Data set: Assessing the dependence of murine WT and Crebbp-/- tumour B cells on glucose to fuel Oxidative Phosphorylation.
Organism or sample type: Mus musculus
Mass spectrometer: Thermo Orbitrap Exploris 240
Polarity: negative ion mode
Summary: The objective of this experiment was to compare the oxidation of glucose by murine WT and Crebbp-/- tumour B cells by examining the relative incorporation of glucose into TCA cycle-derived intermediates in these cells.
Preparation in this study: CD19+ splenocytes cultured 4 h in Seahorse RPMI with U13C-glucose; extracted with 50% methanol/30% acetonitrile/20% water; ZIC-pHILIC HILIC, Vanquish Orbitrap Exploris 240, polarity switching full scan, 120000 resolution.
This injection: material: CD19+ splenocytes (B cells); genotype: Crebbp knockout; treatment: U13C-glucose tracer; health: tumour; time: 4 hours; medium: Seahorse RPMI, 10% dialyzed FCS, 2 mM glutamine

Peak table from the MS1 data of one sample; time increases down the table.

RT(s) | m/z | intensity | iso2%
894 | 115.004 | 7.1e4 | -
894 | 564.791 | 6.8e4 | -
894 | 589.911 | 6.5e4 | -
894 | 438.865 | 6.4e4 | -
894 | 456.834 | 5.7e4 | -
894 | 478.858 | 5.6e4 | -
894 | 283.906 | 5.2e4 | -
894 | 412.886 | 4.6e4 | -
894 | 346.888 | 3.9e4 | -
895 | 450.841 | 2.1e5 | -
895 | 417.855 | 1.5e5 | -
895 | 409.867 | 1.5e5 | -
895 | 396.861 | 1.4e5 | -
895 | 609.788 | 1.4e5 | -
895 | 576.802 | 1.3e5 | -
895 | 462.849 | 1.2e5 | -
895 | 523.820 | 1.2e5 | -
895 | 495.835 | 1.1e5 | -
895 | 548.817 | 1.0e5 | -
895 | 442.853 | 9.2e4 | -
895 | 568.813 | 9.2e4 | -
895 | 389.870 | 8.9e4 | -
895 | 470.837 | 8.6e4 | -
895 | 419.867 | 8.3e4 | -
895 | 384.876 | 8.3e4 | -
895 | 120.972 | 8.3e4 | -
895 | 715.753 | 8.2e4 | -
895 | 429.847 | 8.0e4 | -
895 | 768.735 | 7.8e4 | -
895 | 482.829 | 7.3e4 | -
895 | 386.881 | 7.2e4 | -
895 | 452.853 | 6.9e4 | -
895 | 673.766 | 6.8e4 | -
895 | 355.872 | 6.8e4 | -
895 | 373.885 | 6.3e4 | -
895 | 375.869 | 6.3e4 | -
895 | 608.789 | 5.7e4 | -
895 | 860.701 | 3.9e4 | -
895 | 651.778 | 3.7e4 | -
896 | 662.771 | 1.3e5 | -
896 | 556.806 | 1.2e5 | -
896 | 515.831 | 1.2e5 | -
896 | 629.784 | 9.6e4 | -
896 | 538.821 | 8.9e4 | -
896 | 449.843 | 8.9e4 | -
896 | 611.799 | 8.3e4 | -
896 | 408.855 | 8.3e4 | -
896 | 555.807 | 8.1e4 | -
896 | 682.765 | 7.9e4 | -
896 | 661.772 | 7.7e4 | -
896 | 630.784 | 6.6e4 | -
896 | 485.838 | 6.5e4 | -
896 | 333.899 | 5.5e4 | -
896 | 567.801 | 4.0e4 | -
897 | 503.823 | 1.4e5 | -
897 | 505.834 | 9.7e4 | -
897 | 588.794 | 9.6e4 | -
897 | 694.759 | 8.0e4 | -
897 | 621.796 | 7.5e4 | -
897 | 735.747 | 6.9e4 | -
897 | 788.733 | 6.3e4 | -
897 | 399.870 | 6.2e4 | -
897 | 714.754 | 6.1e4 | -
897 | 591.803 | 5.3e4 | -
897 | 94.030 | 4.5e4 | -
897 | 693.764 | 4.2e4 | -
898 | 91.022 | 5.5e5 | -
898 | 747.740 | 9.5e4 | -
898 | 558.816 | 7.8e4 | -
898 | 820.718 | 7.6e4 | -
898 | 800.723 | 6.8e4 | -
898 | 664.781 | 5.5e4 | -
898 | 822.721 | 5.1e4 | -
898 | 681.434 | 4.9e4 | -
898 | 874.699 | 4.6e4 | -
898 | 738.080 | 4.6e4 | -
898 | 726.747 | 4.3e4 | -
898 | 727.759 | 3.9e4 | -
899 | 684.108 | 1.1e5 | -
899 | 674.780 | 7.4e4 | -
900 | 810.070 | 9.8e4 | -
900 | 895.702 | 9.5e4 | -
900 | 708.771 | 4.0e4 | -
901 | 767.748 | 1.5e5 | -
901 | 93.001 | 1.3e5 | -
901 | 789.779 | 5.2e4 | -
901 | 692.782 | 4.0e4 | -
901 | 825.060 | 2.3e5 | -
901 | 852.719 | 2.1e5 | -
901 | 803.405 | 1.4e5 | -
901 | 98.967 | 1.3e5 | -
901 | 184.961 | 1.2e5 | -
901 | 814.735 | 7.6e4 | -
902 | 782.076 | 1.3e5 | -
902 | 817.732 | 9.8e4 | -
903 | 440.884 | 2.2e5 | -
903 | 816.083 | 1.6e5 | -
903 | 808.754 | 1.3e5 | -
903 | 682.124 | 9.7e4 | -
904 | 165.058 | 9.4e4 | -
